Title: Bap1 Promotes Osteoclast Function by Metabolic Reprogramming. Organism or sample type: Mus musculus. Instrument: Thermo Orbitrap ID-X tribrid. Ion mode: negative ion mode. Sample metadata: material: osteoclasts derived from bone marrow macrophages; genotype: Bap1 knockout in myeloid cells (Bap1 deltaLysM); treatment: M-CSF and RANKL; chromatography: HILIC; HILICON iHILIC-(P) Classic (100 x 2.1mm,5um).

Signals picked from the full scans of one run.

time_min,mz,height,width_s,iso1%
0.53,192.911,4.6e3,36,-
0.53,337.898,2.8e3,32,-
0.53,245.093,2.2e3,27,-
0.53,176.895,1.6e3,23,-
0.53,227.165,1.4e3,34,-
0.53,99.008,1.3e3,15,-
0.53,184.098,1.3e3,30,-
0.53,132.045,1.2e3,23,-
0.56,157.051,3.1e3,38,-
0.56,155.947,2.5e3,34,-
0.56,170.082,2.1e3,38,-
0.56,138.020,1.5e3,34,-
0.56,339.927,1.3e3,15,-
0.60,99.926,1.8e4,35,-
0.60,113.061,5.2e3,38,-
0.60,171.066,3.5e3,38,-
0.60,396.866,2.0e3,30,-
0.60,173.118,1.3e3,32,-
0.63,154.947,2.6e4,30,-
0.63,99.020,2.1e4,17,-
0.63,96.970,1.1e4,15,-
0.63,170.997,7.8e3,36,-
0.63,585.346,6.8e3,9,-
0.63,585.338,5.0e3,9,44
0.63,298.914,3.1e3,9,-
0.63,146.025,3.1e3,38,-
0.63,157.087,2.8e3,38,-
0.63,156.005,1.9e3,9,-
0.63,196.910,1.4e3,27,-
0.63,92.034,1.3e3,34,-
0.63,95.050,1.2e3,32,-
0.66,272.883,1.9e4,34,-
0.66,93.001,1.2e4,13,-
0.66,144.067,2.1e3,38,-
0.69,97.066,2.8e3,34,-
0.69,119.035,2.7e3,36,-
0.69,138.987,2.5e3,38,-
0.69,94.984,1.5e3,9,-
0.69,302.928,1.3e3,34,-
0.69,121.031,1.2e3,34,-
0.72,112.052,3.9e4,38,3
0.72,195.906,1.3e4,34,-
0.72,336.898,1.3e4,32,-
0.72,117.929,1.1e4,38,-
0.72,168.050,3.7e3,36,-
0.72,380.906,2.5e3,21,-
0.72,156.041,2.4e3,36,-
0.72,118.927,2.3e3,34,-
0.72,79.030,2.1e3,30,-
0.72,136.892,1.4e3,30,-
0.72,140.072,1.3e3,34,-
0.75,198.954,1.2e4,38,-
0.75,127.015,5.2e3,38,-
0.75,96.985,4.3e3,36,-
0.75,275.935,4.1e3,36,-
0.75,155.046,3.3e3,38,-
0.75,197.958,2.8e3,36,-
0.75,173.082,2.6e3,36,-
0.75,136.077,2.2e3,38,-
0.79,123.056,6.0e3,40,-
0.81,463.266,3.7e4,7,-
0.81,462.257,2.4e4,12,-
0.84,353.216,3.9e4,7,-
0.84,794.530,3.6e4,10,-
0.84,797.536,3.4e4,7,-
0.84,795.521,3.2e4,7,-
0.84,353.200,2.6e4,7,-
0.84,114.056,1.5e4,28,-
0.84,88.004,9.9e3,53,-
0.84,169.052,8.3e3,10,-
0.87,806.499,4.0e4,7,63
0.87,269.132,3.9e4,7,-
0.87,483.273,3.8e4,7,-
0.87,528.273,3.8e4,7,-
0.87,249.150,3.7e4,8,-
0.87,185.047,3.6e4,7,-
0.87,869.524,3.5e4,7,-
0.87,416.761,3.5e4,7,-
0.87,255.197,3.3e4,7,-
0.87,155.036,3.1e4,12,-
0.87,295.228,3.0e4,8,-
0.87,404.760,2.6e4,8,-
0.87,794.506,2.6e4,7,-
0.87,158.036,2.5e4,14,-
0.87,140.025,2.4e4,7,-
0.87,791.488,2.4e4,5,-
0.87,145.051,2.3e4,14,-
0.87,197.048,2.1e4,15,-
0.87,82.041,1.9e4,14,-
0.87,287.223,1.6e4,8,-
0.87,351.220,1.5e4,8,-
0.90,213.150,4.0e4,10,-
0.90,267.160,3.6e4,8,-
0.90,118.992,3.6e4,7,-
0.90,209.155,3.5e4,7,-
0.90,74.025,3.2e4,76,-
0.90,131.036,3.1e4,10,-
0.90,285.207,3.1e4,10,-
0.90,176.046,2.9e4,7,-
0.90,211.134,2.5e4,8,-
